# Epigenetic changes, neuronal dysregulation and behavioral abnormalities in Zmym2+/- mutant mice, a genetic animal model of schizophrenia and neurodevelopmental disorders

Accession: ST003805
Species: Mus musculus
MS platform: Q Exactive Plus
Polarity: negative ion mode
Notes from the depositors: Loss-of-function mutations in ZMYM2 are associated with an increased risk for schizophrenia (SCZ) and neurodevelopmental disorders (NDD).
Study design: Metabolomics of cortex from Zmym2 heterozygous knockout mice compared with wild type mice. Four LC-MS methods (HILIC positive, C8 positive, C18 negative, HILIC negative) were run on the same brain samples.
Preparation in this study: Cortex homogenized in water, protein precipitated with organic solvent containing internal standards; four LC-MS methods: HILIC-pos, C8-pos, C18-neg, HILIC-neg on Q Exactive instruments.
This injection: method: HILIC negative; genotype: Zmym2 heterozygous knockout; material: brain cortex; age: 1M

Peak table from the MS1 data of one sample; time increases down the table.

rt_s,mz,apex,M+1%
238,76.970,7.6e5,-
239,191.020,9.9e5,-
239,185.013,6.2e5,-
239,253.131,2.7e5,11
239,302.055,2.0e5,-
239,183.987,1.4e5,-
239,272.050,1.3e5,-
239,168.078,1.2e5,-
239,217.083,1.0e6,10
239,116.035,5.0e5,7
239,101.024,4.8e5,-
239,98.025,2.8e5,-
239,231.024,2.2e5,-
239,215.052,1.8e5,-
239,85.030,6.4e5,-
239,307.115,3.1e5,13
240,99.009,8.1e5,-
240,102.056,1.2e6,-
240,106.981,1.4e5,-
241,365.136,3.4e5,22
241,127.051,2.0e5,-
241,76.970,6.5e5,-
241,101.024,4.2e5,-
241,75.009,2.2e5,-
241,299.027,1.3e5,-
241,183.018,1.1e5,-
241,128.035,9.8e5,-
241,199.073,7.2e5,10
241,411.306,3.7e5,-
241,155.083,3.5e5,-
241,140.012,1.7e5,-
241,95.997,1.8e5,-
241,341.074,1.2e5,-
242,334.054,1.5e5,-
242,161.994,2.2e5,-
242,154.062,4.5e5,-
242,72.009,4.2e5,-
242,142.999,2.3e5,-
242,134.046,1.7e5,-
242,230.040,1.1e5,-
243,186.039,5.9e5,-
243,105.039,4.7e5,-
243,101.024,3.4e5,-
243,155.992,1.6e5,-
243,173.009,9.5e5,-
243,146.966,8.1e5,-
243,173.057,2.7e5,-
243,272.087,1.4e5,-
243,136.937,1.1e5,-
243,173.958,7.2e5,-
243,189.013,6.7e5,5
243,334.126,3.2e5,-
243,73.030,2.8e5,-
243,280.104,1.7e5,-
243,127.999,1.3e5,-
243,94.981,5.7e5,-
243,179.056,2.8e5,8
244,130.087,2.8e5,-
245,102.056,6.4e5,-
245,103.004,3.4e5,-
245,97.988,5.4e5,-
245,98.025,1.1e5,-
246,124.999,1.3e6,-
246,253.021,2.4e5,-
246,95.997,1.8e5,-
246,123.992,1.3e6,-
246,76.970,8.8e5,-
246,211.002,2.9e5,-
246,94.981,6.5e5,-
246,122.976,2.5e5,-
246,169.963,1.2e5,-
247,97.988,5.4e5,-
247,124.007,8.6e5,-
247,152.996,1.2e5,-
248,128.035,1.6e5,-
248,149.046,1.7e5,-
248,378.105,1.3e5,-
248,189.997,2.1e5,-
248,72.993,1.2e5,-
249,117.019,5.1e5,-
249,383.115,2.8e5,16
249,98.025,1.4e5,-
249,129.019,7.0e5,-
250,230.115,1.7e5,15
250,239.115,1.5e5,-
250,135.025,2.1e5,-
250,106.981,1.4e5,-
250,124.999,1.3e6,-
250,102.056,5.4e5,-
250,187.981,5.1e5,-
250,208.069,1.1e5,-
251,248.003,5.5e5,9
251,101.024,3.9e5,7
251,188.971,1.7e5,-
251,87.009,2.6e5,-
251,469.101,1.7e5,-
251,174.962,1.3e5,-
251,74.025,2.1e5,-
251,452.094,1.4e5,-
252,123.992,1.2e6,-
252,261.029,2.0e5,-
252,124.999,1.3e6,-
252,451.091,7.3e5,-
252,76.970,6.8e5,-
252,114.020,4.0e5,-
253,95.997,1.9e5,-
253,124.999,1.3e6,-
253,73.030,2.8e5,-
253,450.094,2.2e5,-
253,174.041,1.0e6,-
253,266.088,1.8e5,-
253,321.045,2.6e5,14
253,143.992,2.4e5,-
254,87.009,1.0e6,-
255,181.051,2.7e5,12
255,381.085,1.6e5,-
255,117.019,1.4e6,5
255,87.009,1.2e6,3
256,124.999,1.2e6,-
256,71.014,1.1e6,-
256,97.988,5.2e5,-
256,72.993,3.6e5,-
256,157.012,2.8e5,-
256,279.053,1.3e5,-
256,123.992,1.1e6,-
256,94.981,4.8e5,-
256,73.030,3.1e5,-
256,239.015,1.7e5,-
257,117.019,1.3e6,-
257,71.014,1.0e6,-
257,201.997,2.0e5,-
257,321.019,1.3e5,-
257,124.999,1.2e6,-
257,217.033,7.1e5,10
258,174.993,1.2e5,-
258,76.970,5.3e5,-
258,128.010,2.1e5,-
259,72.993,2.2e5,-
260,127.001,1.5e5,-
260,390.102,1.4e5,-
260,131.083,9.3e5,-
260,95.997,1.8e5,-
260,87.009,1.3e6,5
260,76.970,5.9e5,-
260,155.046,4.6e5,8
260,170.046,3.9e5,9
260,177.040,3.4e5,-
260,169.012,1.9e5,-
261,97.988,4.9e5,-
261,391.070,2.3e5,20
261,188.971,2.2e5,-
261,122.976,2.1e5,-
261,305.024,1.9e5,-
261,136.937,1.4e5,-
261,119.035,1.4e5,-
261,176.047,6.4e5,-
261,111.020,5.6e5,-
261,290.088,1.7e5,11
262,124.999,1.2e6,-
262,123.992,1.1e6,-
262,200.990,2.7e5,-
262,176.043,5.0e5,-
262,193.054,3.1e5,8
262,122.976,2.5e5,-
262,124.007,3.6e5,-
262,246.941,2.5e5,-
263,155.947,9.2e5,13
263,253.021,2.7e5,-
263,292.892,2.2e5,-
263,208.069,1.4e5,-
263,201.026,1.2e5,-
263,76.970,7.5e5,-
263,94.981,6.7e5,-
263,170.960,1.1e5,-
264,127.001,1.9e5,-
264,234.922,1.4e5,-
264,75.009,9.7e5,-
264,173.958,9.3e5,-
264,146.966,9.2e5,-
264,255.108,5.7e5,9
264,97.988,4.9e5,-
264,285.047,3.4e5,-
264,187.973,3.0e5,-
264,122.976,3.0e5,-
264,259.013,2.7e5,-
264,174.108,1.8e5,-
264,132.086,1.3e5,-
265,142.999,5.3e5,-
265,156.078,2.3e5,-
265,127.002,1.8e5,-
265,73.030,2.6e5,-
265,233.924,2.3e5,-
265,169.963,1.8e5,15
265,143.021,1.1e5,-
266,94.981,7.2e5,-
266,129.019,3.0e5,-
266,122.976,2.7e5,-
266,134.000,1.7e5,-
266,99.008,2.7e5,8
266,174.962,1.5e5,-
266,101.024,2.6e5,-
266,283.069,9.9e5,11
267,122.976,2.6e5,-
267,124.999,1.1e6,-
267,76.970,8.2e5,-
267,129.019,4.0e5,-
268,99.009,3.6e5,-
268,191.020,2.8e5,7
268,147.030,2.6e5,-
268,129.019,4.6e5,7
268,101.024,3.7e5,-
268,73.030,2.5e5,-
269,124.999,9.9e5,-
269,131.083,9.6e5,-
269,324.093,4.3e5,11
269,116.035,1.1e5,-
269,130.087,2.4e5,12
269,129.019,4.1e5,-
270,76.970,8.2e5,-
270,154.062,3.6e5,8
270,73.030,2.7e5,-
270,90.986,1.2e5,-
270,99.008,3.5e5,-
270,99.006,3.3e5,-
271,437.045,1.7e5,-
271,355.042,1.3e6,11
271,437.075,3.2e5,16
271,122.976,2.6e5,-
271,459.027,2.0e5,14
271,295.020,1.6e5,-
271,78.959,1.1e5,-
271,272.601,1.1e5,-
271,73.029,2.5e5,-
271,569.067,1.6e5,19
271,110.985,1.2e5,-
272,123.992,8.3e5,-
272,145.014,9.6e5,-
272,358.016,1.7e5,-
272,129.019,4.8e5,-
272,377.024,2.8e5,-
272,131.083,5.5e5,-
272,97.988,3.8e5,-
272,124.988,1.8e5,-
273,99.009,8.7e5,4
273,111.020,6.0e5,-
273,105.019,2.5e5,-
273,337.078,1.5e5,-
273,123.992,9.4e5,-
273,96.976,1.3e5,-
273,129.019,5.4e5,-
273,124.988,2.2e5,-
274,154.999,3.1e5,9
274,83.014,1.4e5,-
274,76.970,8.9e5,-
274,94.981,7.9e5,-
274,85.030,1.4e5,-
274,257.987,3.4e5,11
274,122.976,3.2e5,-
274,73.029,3.2e5,-
274,124.999,1.1e6,-
274,134.000,1.3e5,-
275,75.009,2.3e5,-
275,174.962,1.6e5,-
275,232.925,1.3e6,-
275,233.924,2.3e5,-
275,188.971,2.1e5,-
275,124.007,1.8e5,-
275,73.030,2.5e5,-
275,310.077,2.2e5,-
276,142.020,6.3e5,-
276,119.017,3.1e5,-
276,170.960,1.2e5,-
276,76.970,7.8e5,-
276,193.054,2.8e5,-
276,127.002,1.7e5,-
276,176.043,4.8e5,17
276,226.103,4.2e5,-
276,131.083,3.6e5,-
276,124.007,2.1e5,-
276,286.974,1.6e5,-
276,156.952,1.4e5,-
276,143.021,1.4e5,-
276,511.329,1.1e5,-
277,223.020,4.2e5,10
277,127.001,2.2e5,-
277,136.937,1.6e5,-
277,76.970,9.0e5,-
277,181.010,1.6e5,-
277,176.984,1.2e5,-
277,174.955,7.2e5,-
277,246.941,2.5e5,-
277,208.073,1.9e5,-
277,390.255,1.3e5,-
278,173.958,9.9e5,-
278,155.947,9.7e5,-
278,123.992,9.7e5,-
278,187.973,3.2e5,-
278,101.024,2.9e5,-
278,253.021,2.9e5,-
278,285.047,2.9e5,8
278,200.990,2.6e5,-
278,73.030,2.6e5,-
278,292.892,2.2e5,-
278,75.009,2.1e5,-
278,305.024,2.0e5,-
278,169.963,1.7e5,-
278,263.013,1.1e5,-
278,122.976,3.3e5,-
278,118.993,2.2e5,-
278,194.940,1.2e5,-
278,129.019,3.3e5,-
279,130.087,2.3e5,-
279,142.999,8.3e5,-
279,99.008,4.2e5,7
279,122.976,3.0e5,-
279,75.009,2.2e5,-
279,141.011,1.1e5,-
279,345.016,1.2e5,-
280,234.922,1.6e5,-
280,524.300,4.2e5,31
280,73.030,2.5e5,-
280,108.020,8.6e5,-
281,123.992,9.2e5,-
281,568.269,1.0e6,32
281,73.030,2.7e5,-
281,254.961,2.6e5,-
281,276.943,1.6e5,-
281,97.988,3.9e5,-
281,99.006,3.6e5,-
281,99.008,3.5e5,-
281,590.251,1.6e5,36
281,522.284,1.3e5,-
282,130.087,2.3e5,-
282,333.060,9.2e5,11
283,94.981,8.0e5,-
283,124.999,1.1e6,-
283,173.958,8.5e5,-
283,131.083,1.9e5,-
283,122.976,3.1e5,-
283,287.052,1.7e5,14
283,113.022,1.2e5,-
284,111.020,8.4e5,-
284,99.007,3.7e5,-
284,358.947,1.1e5,-
284,76.970,8.3e5,-
284,123.992,9.3e5,-
284,73.030,2.7e5,-
285,111.020,7.1e5,6
285,75.009,2.0e5,-
285,123.992,8.4e5,-
285,97.988,4.2e5,-
285,76.970,8.7e5,-
286,115.004,7.6e5,5
286,152.023,9.9e5,-
286,123.992,8.8e5,-
287,241.012,1.1e6,8
287,73.029,2.9e5,-
287,75.009,1.8e5,-
288,152.023,1.2e6,5
288,236.004,5.5e5,-
288,325.042,2.9e5,12
288,323.016,1.2e5,-
288,130.087,2.7e5,-
289,97.988,3.5e5,-
290,75.009,1.9e5,-
290,142.999,6.8e5,-
290,122.976,2.5e5,-
291,124.999,7.7e5,-
291,101.024,1.8e5,-
291,99.009,4.1e5,-
291,142.999,9.6e5,-
291,73.030,2.9e5,-
292,105.019,2.6e5,-
292,129.019,2.6e5,-
292,246.981,3.2e5,7
292,124.988,1.9e5,-
292,407.282,3.2e5,21
292,410.988,1.7e5,-
292,368.978,1.1e5,-
293,123.992,6.6e5,-
293,122.976,2.9e5,-
293,97.988,2.9e5,-
293,94.981,7.7e5,-
293,328.985,2.0e5,-
293,75.009,1.6e5,-
294,101.024,1.7e5,-
294,283.069,1.1e5,-
294,129.019,3.5e5,-
294,193.036,1.1e5,9
294,145.014,4.1e5,-
294,173.958,4.1e5,-
294,124.988,2.9e5,7
294,231.135,1.7e5,11
295,99.009,1.0e6,4
295,144.002,1.4e5,-
295,71.014,5.3e5,-
296,123.992,6.0e5,-
296,124.988,3.6e5,-
296,154.999,3.5e5,-
296,83.014,1.2e5,-
